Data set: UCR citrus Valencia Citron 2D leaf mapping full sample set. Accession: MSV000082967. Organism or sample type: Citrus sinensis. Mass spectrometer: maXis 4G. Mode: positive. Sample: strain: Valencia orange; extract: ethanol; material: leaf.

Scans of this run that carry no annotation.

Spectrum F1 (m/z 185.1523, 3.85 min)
       MZ Abundance
   93.068         5
   99.059         7
  107.083         3
  109.100       100
  110.101         4
  122.107         4
  126.063         4
  128.947         7
  149.131        11
  167.140        34
  167.171         6
  168.145         8
  181.135         6
  185.152        35

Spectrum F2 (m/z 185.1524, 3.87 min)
       MZ Abundance
  107.083         6
  109.099       100
  110.102        11
  121.105         5
  123.135        11
  145.099         9
  167.140        69
  167.162         9
  169.150        11
  181.124        18

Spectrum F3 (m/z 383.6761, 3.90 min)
       MZ Abundance
  117.086         3
  130.061         4
  132.064         4
  146.997         4
  148.037         4
  161.093         4
  178.065         3
  178.094         5
  184.056         5
  193.122         4
  195.118         4
  196.113         4
  204.075         4
  239.107         3
  240.081         3
  241.064         4
  246.140         4
  256.088         3
  273.153         4
  280.067         3
  283.065         3
  289.138         3
  298.118         3
  304.128         4
  313.134         4
  328.150         3
  349.167         5
  350.047         3
  354.690         5
  361.668         4
  367.240         3
  368.676         8
  374.098         3
  374.678        13
  376.173         3
  383.674       100

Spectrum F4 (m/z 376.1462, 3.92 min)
       MZ Abundance
  125.099         5
  127.996         5
  130.063        18
  131.066         5
  152.067         6
  154.017         6
  170.056         7
  173.028         6
  174.022         7
  185.981         7
  187.018         8
  207.012         6
  216.026         4
  219.943         6
  222.121         4
  236.036         7
  239.064         4
  241.090         7
  244.064         5
  250.087         5
  262.083         4
  271.087         6
  276.069         6
  283.080         6
  297.094         4
  302.048         6
  305.081         7
  309.948         6
  311.116         7
  321.239         5
  328.123         7
  343.096         4
  350.109         5
  374.140         7
  374.169         5
  376.147       100

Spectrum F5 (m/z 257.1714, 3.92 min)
       MZ Abundance
   95.085         5
  116.072        10
  122.066         9
  125.096         9
  127.073         9
  159.968         8
  169.131         8
  174.940         6
  181.126        12
  186.092         8
  198.083         8
  211.051         9
  214.958         5
  223.167         8
  239.160         5
  257.168       100

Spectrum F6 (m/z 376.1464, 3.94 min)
       MZ Abundance
   95.009         7
  107.844         5
  123.115         9
  126.052         7
  130.064        11
  144.005         7
  171.111         7
  172.956         9
  186.221         9
  194.124        10
  199.934         5
  209.043         6
  221.056         6
  224.156         7
  239.165         6
  248.070         7
  261.029         7
  266.077         8
  275.056         6
  280.096         7
  282.944         8
  284.093         7
  293.138         8
  295.105         7
  306.110         7
  307.192         7
  309.109         8
  309.151         5
  315.120         9
  322.106         6
  343.141         6
  345.058         6
  349.126         7
  365.167         5
  374.218         8
  376.147       100

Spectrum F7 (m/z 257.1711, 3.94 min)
       MZ Abundance
   85.063         9
  140.046        21
  152.144         8
  179.106         7
  188.954        11
  194.919        14
  240.197        30
  255.130         9
  255.153        12
  257.173       100

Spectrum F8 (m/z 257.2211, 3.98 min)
       MZ Abundance
   84.076        36
  105.029        23
  109.099        35
  112.109        23
  114.089        39
  137.055        35
  145.099        16
  156.145        29
  177.164        35
  194.183        32
  202.116        39
  212.215        35
  213.203        30
  223.163        46
  240.189       100

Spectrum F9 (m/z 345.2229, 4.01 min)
       MZ Abundance
  123.118         5
  168.949         4
  243.118         4
  253.108         5
  259.133         4
  268.045         6
  269.102         5
  291.200        10
  292.098         4
  298.067         3
  305.072         3
  337.098         5
  342.804         3
  343.217        22
  343.256         5
  345.225       100

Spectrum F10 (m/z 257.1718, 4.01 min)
       MZ Abundance
   95.080         4
  127.033         6
  127.104         6
  135.117         9
  147.052         9
  159.020        11
  165.163         8
  185.116         5
  186.132         7
  202.110         6
  215.992         8
  223.135         6
  223.164         6
  238.191         8
  241.175         7
  255.100         6
  257.173       100

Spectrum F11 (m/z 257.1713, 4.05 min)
       MZ Abundance
  112.084         4
  116.990         4
  145.102         4
  151.099         4
  153.092         6
  155.098         5
  165.162         6
  169.102         7
  171.020         5
  171.067         6
  199.071         5
  205.220        11
  217.080         4
  223.175         6
  254.201         4
  255.148         7
  257.173       100

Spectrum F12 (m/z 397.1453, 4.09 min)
       MZ Abundance
  119.084         9
  158.989         8
  178.997         5
  193.124        11
  200.109         9
  217.116         7
  221.091        12
  231.093        15
  234.182        12
  251.125         5
  269.110         8
  286.141         8
  299.096         8
  299.244        10
  308.695        10
  316.131         5
  318.971         7
  325.128        24
  339.164        11
  350.843         5
  359.147         7
  366.059         8
  378.339        10
  381.026         8
  395.191        11
  397.148       100
